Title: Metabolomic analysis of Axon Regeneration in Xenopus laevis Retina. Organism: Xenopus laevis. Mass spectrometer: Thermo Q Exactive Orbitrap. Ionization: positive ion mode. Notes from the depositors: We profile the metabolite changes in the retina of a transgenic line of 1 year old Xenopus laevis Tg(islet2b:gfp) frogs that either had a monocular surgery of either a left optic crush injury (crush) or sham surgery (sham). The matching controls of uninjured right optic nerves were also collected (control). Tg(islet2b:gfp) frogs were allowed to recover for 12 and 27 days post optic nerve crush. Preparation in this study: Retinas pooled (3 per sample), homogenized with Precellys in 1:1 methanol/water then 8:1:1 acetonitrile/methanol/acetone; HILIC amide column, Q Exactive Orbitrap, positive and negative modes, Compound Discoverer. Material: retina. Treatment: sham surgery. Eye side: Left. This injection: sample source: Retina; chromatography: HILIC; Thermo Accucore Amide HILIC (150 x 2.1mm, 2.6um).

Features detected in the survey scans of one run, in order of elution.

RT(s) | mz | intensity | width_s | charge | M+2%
282 | 82.066 | 3.7e5 | 6 | - | -
282 | 122.096 | 3.5e5 | 45 | - | -
282 | 132.080 | 1.6e5 | 42 | - | -
282 | 108.081 | 1.5e5 | 40 | - | -
284 | 105.104 | 8.8e5 | 7 | - | -
284 | 243.183 | 1.6e5 | 5 | - | -
284 | 207.206 | 1.5e5 | 8 | - | -
288 | 138.122 | 2.1e6 | 5 | - | -
288 | 212.148 | 4.2e5 | 95 | - | -
289 | 138.066 | 9.9e5 | 14 | - | -
291 | 120.102 | 3.1e5 | 24 | - | -
292 | 166.086 | 1.8e6 | 4 | - | -
292 | 173.128 | 4.6e5 | 7 | 1 | -
293 | 179.148 | 6.9e5 | 12 | - | -
293 | 104.110 | 6.7e5 | 5 | - | -
293 | 104.110 | 3.8e5 | 4 | - | -
293 | 104.135 | 3.0e5 | 3 | - | -
293 | 104.097 | 2.0e5 | 5 | - | -
295 | 82.053 | 1.7e6 | 7 | - | -
298 | 166.086 | 1.2e6 | 6 | - | -
298 | 232.115 | 1.2e6 | 4 | - | -
298 | 144.982 | 1.2e6 | 25 | 1 | 44
298 | 323.224 | 9.0e5 | 5 | - | -
298 | 265.111 | 8.3e5 | 4 | 1 | -
298 | 137.118 | 6.4e5 | 4 | - | -
298 | 152.118 | 6.3e5 | 4 | 1 | -
298 | 88.076 | 6.2e5 | 3 | - | -
298 | 278.066 | 4.0e5 | 5 | 2 | -
298 | 304.299 | 3.8e5 | 4 | - | -
298 | 217.104 | 3.6e5 | 4 | - | -
298 | 273.166 | 3.6e5 | 4 | 1 | -
298 | 590.319 | 3.4e5 | 4 | - | -
298 | 256.299 | 3.3e5 | 4 | 1 | -
298 | 332.330 | 3.3e5 | 4 | 1 | -
298 | 544.337 | 3.3e5 | 4 | 1 | -
298 | 121.974 | 3.0e5 | 4 | - | -
298 | 243.182 | 2.9e5 | 4 | - | -
298 | 215.125 | 2.7e5 | 4 | - | -
298 | 298.309 | 2.6e5 | 4 | - | -
298 | 81.988 | 2.6e5 | 4 | - | -
298 | 542.322 | 2.6e5 | 4 | - | -
298 | 548.272 | 1.8e5 | 4 | - | -
298 | 495.325 | 1.7e5 | 4 | - | -
298 | 176.164 | 1.5e5 | 4 | - | -
298 | 570.344 | 1.4e5 | 4 | - | -
302 | 118.123 | 9.0e5 | 5 | - | -
302 | 182.086 | 2.9e5 | 6 | - | -
302 | 233.078 | 2.2e5 | 6 | - | -
302 | 332.330 | 2.2e5 | 6 | 1 | -
302 | 74.096 | 1.9e5 | 6 | - | -
302 | 298.310 | 1.7e5 | 7 | - | -
302 | 112.896 | 1.5e5 | 6 | - | -
302 | 243.183 | 1.4e5 | 7 | - | -
304 | 121.016 | 7.2e5 | 5 | - | -
304 | 256.299 | 2.6e5 | 6 | 1 | -
304 | 122.924 | 2.1e5 | 6 | - | -
304 | 96.922 | 1.7e5 | 6 | - | -
304 | 606.294 | 1.4e5 | 13 | 1 | -
311 | 90.977 | 7.8e5 | 4 | - | -
311 | 166.107 | 7.1e5 | 4 | 1 | -
311 | 106.086 | 7.0e5 | 4 | 1 | -
311 | 158.964 | 5.9e5 | 4 | - | -
311 | 203.223 | 5.2e5 | 4 | 1 | -
311 | 226.951 | 5.1e5 | 5 | - | -
311 | 118.123 | 4.1e5 | 6 | - | -
311 | 172.979 | 3.5e5 | 4 | - | -
311 | 590.320 | 3.3e5 | 5 | 1 | -
311 | 242.925 | 3.0e5 | 4 | - | -
311 | 106.951 | 2.5e5 | 4 | - | -
311 | 174.938 | 2.4e5 | 4 | - | -
311 | 86.097 | 2.3e5 | 4 | - | -
311 | 97.076 | 2.1e5 | 4 | - | -
311 | 182.086 | 2.1e5 | 4 | - | -
312 | 273.167 | 2.3e5 | 5 | - | -
312 | 217.104 | 1.5e5 | 5 | - | -
316 | 132.003 | 6.2e5 | 7 | 1 | -
320 | 284.330 | 1.8e6 | 3 | 1 | 2
320 | 226.951 | 9.3e5 | 4 | 1 | 1
320 | 90.977 | 8.9e5 | 4 | - | -
320 | 113.107 | 7.3e5 | 4 | 1 | -
320 | 158.964 | 7.0e5 | 4 | 1 | -
320 | 75.100 | 6.3e5 | 4 | - | -
320 | 240.966 | 4.1e5 | 4 | 1 | -
320 | 144.982 | 3.6e5 | 3 | 1 | 45
320 | 118.086 | 2.8e5 | 4 | 1 | -
320 | 118.123 | 2.6e5 | 4 | - | -
320 | 116.071 | 2.5e5 | 4 | 1 | -
320 | 255.156 | 2.2e5 | 3 | 1 | -
320 | 106.086 | 2.1e5 | 4 | - | -
320 | 217.104 | 2.1e5 | 4 | 1 | -
320 | 169.985 | 2.1e5 | 4 | - | -
320 | 111.092 | 1.9e5 | 4 | - | -
320 | 308.954 | 1.6e5 | 4 | 1 | -
320 | 215.125 | 1.5e5 | 4 | 1 | -
320 | 143.118 | 1.5e5 | 3 | - | -
320 | 256.299 | 1.5e5 | 3 | 1 | -
320 | 313.197 | 1.5e5 | 4 | 1 | -
320 | 294.938 | 1.4e5 | 4 | - | -
321 | 199.990 | 1.4e5 | 4 | - | -
322 | 74.097 | 1.2e6 | 5 | 1 | -
